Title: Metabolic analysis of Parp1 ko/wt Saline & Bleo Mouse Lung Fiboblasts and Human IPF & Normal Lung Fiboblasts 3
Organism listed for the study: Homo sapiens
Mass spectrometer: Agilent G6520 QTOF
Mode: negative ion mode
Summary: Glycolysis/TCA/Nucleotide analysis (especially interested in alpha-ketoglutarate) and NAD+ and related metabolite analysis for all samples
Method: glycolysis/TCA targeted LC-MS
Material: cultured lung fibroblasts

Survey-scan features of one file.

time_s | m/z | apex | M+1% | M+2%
415 | 379.247 | 1.2e3 | - | -
415 | 176.991 | 9.3e2 | - | -
415 | 333.206 | 8.7e2 | - | -
415 | 244.082 | 5.5e2 | - | -
416 | 130.086 | 7.8e2 | - | -
416 | 181.007 | 5.7e2 | - | -
417 | 330.193 | 8.5e2 | - | -
417 | 116.928 | 7.6e2 | - | -
417 | 250.040 | 6.5e2 | - | -
417 | 165.979 | 6.2e2 | - | -
418 | 318.098 | 1.2e3 | - | -
418 | 299.002 | 7.9e2 | - | -
418 | 177.040 | 7.4e2 | - | -
418 | 151.048 | 6.8e2 | - | -
418 | 909.046 | 5.6e2 | - | -
419 | 994.028 | 8.0e2 | - | -
419 | 345.088 | 7.1e2 | - | -
420 | 209.069 | 8.4e2 | - | -
420 | 387.016 | 6.7e2 | - | -
420 | 960.985 | 6.3e2 | - | -
421 | 223.024 | 1.1e3 | - | -
421 | 1176.238 | 7.9e2 | - | -
421 | 305.247 | 6.9e2 | - | -
421 | 968.997 | 5.9e2 | - | -
422 | 242.166 | 1.1e3 | - | -
422 | 222.131 | 7.2e2 | - | -
422 | 239.068 | 7.0e2 | - | -
422 | 429.010 | 5.5e2 | - | -
423 | 274.050 | 9.0e2 | - | -
424 | 211.063 | 5.6e2 | - | -
424 | 194.903 | 5.2e2 | - | -
425 | 208.934 | 5.3e2 | - | -
426 | 220.122 | 7.2e2 | - | -
426 | 482.112 | 6.2e2 | - | -
426 | 165.040 | 6.2e2 | - | -
426 | 269.240 | 5.9e2 | - | -
428 | 150.932 | 1.1e3 | - | -
428 | 269.246 | 8.0e2 | - | -
428 | 116.929 | 6.6e2 | - | -
428 | 1036.067 | 6.1e2 | - | -
428 | 187.101 | 5.8e2 | - | -
428 | 757.974 | 5.7e2 | - | -
429 | 223.020 | 9.9e2 | - | -
429 | 262.058 | 6.1e2 | - | -
430 | 250.035 | 6.0e2 | - | -
431 | 369.223 | 5.5e2 | - | -
431 | 194.907 | 5.2e2 | - | -
431 | 451.095 | 5.1e2 | - | -
432 | 935.966 | 8.0e2 | - | -
432 | 130.089 | 6.6e2 | - | -
433 | 235.179 | 8.6e2 | - | -
433 | 132.897 | 7.0e2 | - | -
434 | 305.020 | 1.0e3 | - | -
434 | 884.005 | 9.1e2 | - | -
434 | 862.557 | 8.3e2 | - | -
434 | 265.147 | 6.5e2 | - | -
434 | 952.020 | 6.5e2 | - | -
434 | 380.986 | 5.9e2 | - | -
434 | 417.072 | 5.4e2 | - | -
434 | 962.992 | 5.2e2 | - | -
435 | 253.216 | 1.3e3 | - | -
435 | 864.572 | 8.4e2 | - | -
435 | 293.180 | 5.9e2 | - | -
435 | 116.926 | 5.5e2 | - | -
435 | 725.534 | 5.3e2 | - | -
436 | 982.303 | 7.3e2 | - | -
436 | 282.083 | 5.4e2 | - | -
436 | 1005.005 | 5.1e2 | - | -
436 | 142.020 | 5.1e2 | - | -
437 | 242.171 | 9.6e2 | - | -
437 | 347.008 | 9.4e2 | - | -
438 | 866.006 | 5.1e2 | - | -
439 | 248.040 | 1.1e3 | - | -
439 | 271.086 | 8.1e2 | - | -
439 | 340.994 | 6.4e2 | - | -
439 | 280.980 | 5.8e2 | - | -
439 | 181.004 | 5.6e2 | - | -
439 | 116.072 | 5.3e2 | - | -
439 | 1043.038 | 5.1e2 | - | -
440 | 860.543 | 5.3e2 | - | -
441 | 828.983 | 6.3e2 | - | -
441 | 220.118 | 6.2e2 | - | -
441 | 211.066 | 5.6e2 | - | -
441 | 271.208 | 5.3e2 | - | -
442 | 263.056 | 8.7e2 | - | -
442 | 233.119 | 7.3e2 | - | -
443 | 222.131 | 6.6e2 | - | -
443 | 239.063 | 6.3e2 | - | -
443 | 113.020 | 5.7e2 | - | -
443 | 279.230 | 5.3e2 | - | -
444 | 116.929 | 6.1e2 | - | -
444 | 841.571 | 6.0e2 | - | -
445 | 298.998 | 8.5e2 | - | -
445 | 414.213 | 6.3e2 | - | -
445 | 187.097 | 6.0e2 | - | -
445 | 185.152 | 5.4e2 | - | -
446 | 151.052 | 7.1e2 | - | -
447 | 994.021 | 5.2e2 | - | -
448 | 121.033 | 1.3e3 | - | -
448 | 334.209 | 7.4e2 | - | -
449 | 280.975 | 5.5e2 | - | -
450 | 176.992 | 8.6e2 | - | -
450 | 305.246 | 5.7e2 | - | -
451 | 357.929 | 1.1e3 | - | -
451 | 242.217 | 6.5e2 | - | -
451 | 171.007 | 6.2e2 | - | -
451 | 92.024 | 5.9e2 | - | -
451 | 757.982 | 5.2e2 | - | -
452 | 281.248 | 1.3e3 | - | -
452 | 833.514 | 1.1e3 | - | -
452 | 1080.009 | 5.8e2 | - | -
453 | 347.011 | 7.1e2 | - | -
453 | 968.999 | 5.9e2 | - | -
454 | 130.084 | 6.9e2 | - | -
454 | 962.997 | 5.1e2 | - | -
455 | 222.135 | 7.6e2 | - | -
455 | 199.169 | 7.4e2 | - | -
455 | 209.070 | 5.7e2 | - | -
456 | 130.051 | 1.2e3 | - | -
456 | 235.178 | 1.0e3 | - | -
456 | 253.214 | 8.4e2 | - | -
456 | 197.066 | 5.5e2 | - | -
457 | 349.203 | 9.6e2 | - | -
459 | 994.030 | 6.7e2 | - | -
459 | 385.178 | 6.4e2 | - | -
459 | 481.962 | 6.2e2 | - | -
459 | 757.977 | 5.4e2 | - | -
460 | 271.088 | 7.0e2 | - | -
461 | 858.974 | 6.1e2 | - | -
461 | 313.076 | 5.4e2 | - | -
462 | 293.175 | 8.0e2 | - | -
462 | 129.054 | 6.7e2 | - | -
463 | 223.023 | 1.1e3 | - | -
463 | 999.019 | 9.0e2 | - | -
463 | 305.247 | 8.2e2 | - | -
463 | 387.015 | 6.8e2 | - | -
464 | 391.203 | 6.7e2 | - | -
464 | 828.992 | 6.6e2 | - | -
465 | 209.068 | 8.4e2 | - | -
465 | 152.930 | 5.8e2 | - | -
466 | 183.007 | 9.9e2 | - | -
466 | 796.512 | 5.4e2 | - | -
466 | 113.023 | 5.3e2 | - | -
467 | 176.989 | 9.8e2 | - | -
467 | 239.059 | 7.3e2 | - | -
467 | 347.006 | 7.2e2 | - | -
468 | 265.145 | 7.9e2 | - | -
468 | 222.132 | 7.5e2 | - | -
468 | 181.007 | 5.9e2 | - | -
468 | 165.041 | 5.9e2 | - | -
469 | 171.101 | 1.2e3 | - | -
469 | 174.991 | 8.8e2 | - | -
469 | 303.231 | 7.5e2 | - | -
469 | 150.932 | 7.3e2 | - | -
469 | 757.976 | 6.6e2 | - | -
469 | 840.003 | 6.2e2 | - | -
469 | 158.080 | 5.4e2 | - | -
469 | 1006.983 | 5.4e2 | - | -
470 | 935.966 | 7.2e2 | - | -
471 | 253.216 | 1.1e3 | - | -
473 | 281.245 | 1.1e3 | - | -
473 | 235.181 | 1.0e3 | - | -
473 | 815.559 | 7.5e2 | 77 | -
473 | 269.247 | 7.3e2 | - | -
473 | 237.092 | 5.5e2 | - | -
474 | 142.019 | 6.6e2 | - | -
474 | 387.015 | 6.1e2 | - | -
475 | 271.083 | 8.0e2 | - | -
475 | 239.065 | 5.1e2 | - | -
477 | 1010.024 | 5.3e2 | - | -
477 | 1036.070 | 5.3e2 | - | -
478 | 222.134 | 9.8e2 | - | -
478 | 299.002 | 8.3e2 | - | -
478 | 340.995 | 6.7e2 | - | -
479 | 223.022 | 1.1e3 | - | -
480 | 384.245 | 1.1e3 | - | -
481 | 225.079 | 6.8e2 | - | -
481 | 774.533 | 5.5e2 | 73 | -
482 | 242.172 | 7.7e2 | - | -
482 | 269.250 | 6.2e2 | - | -
483 | 116.928 | 7.3e2 | - | -
483 | 340.988 | 6.4e2 | - | -
484 | 174.991 | 1.0e3 | - | -
484 | 138.020 | 7.8e2 | - | -
485 | 262.059 | 7.2e2 | - | -
486 | 209.069 | 5.2e2 | - | -
486 | 345.003 | 5.1e2 | - | -
488 | 274.053 | 6.6e2 | - | -
488 | 157.085 | 5.2e2 | - | -
489 | 150.936 | 7.3e2 | - | -
489 | 130.091 | 6.4e2 | - | -
490 | 176.988 | 8.9e2 | - | -
490 | 194.904 | 8.1e2 | - | -
490 | 187.100 | 6.3e2 | - | -
490 | 380.990 | 6.0e2 | - | -
490 | 692.967 | 5.2e2 | - | -
491 | 357.931 | 7.4e2 | - | -
491 | 151.051 | 6.4e2 | - | -
491 | 225.077 | 6.2e2 | - | -
491 | 593.974 | 6.0e2 | - | -
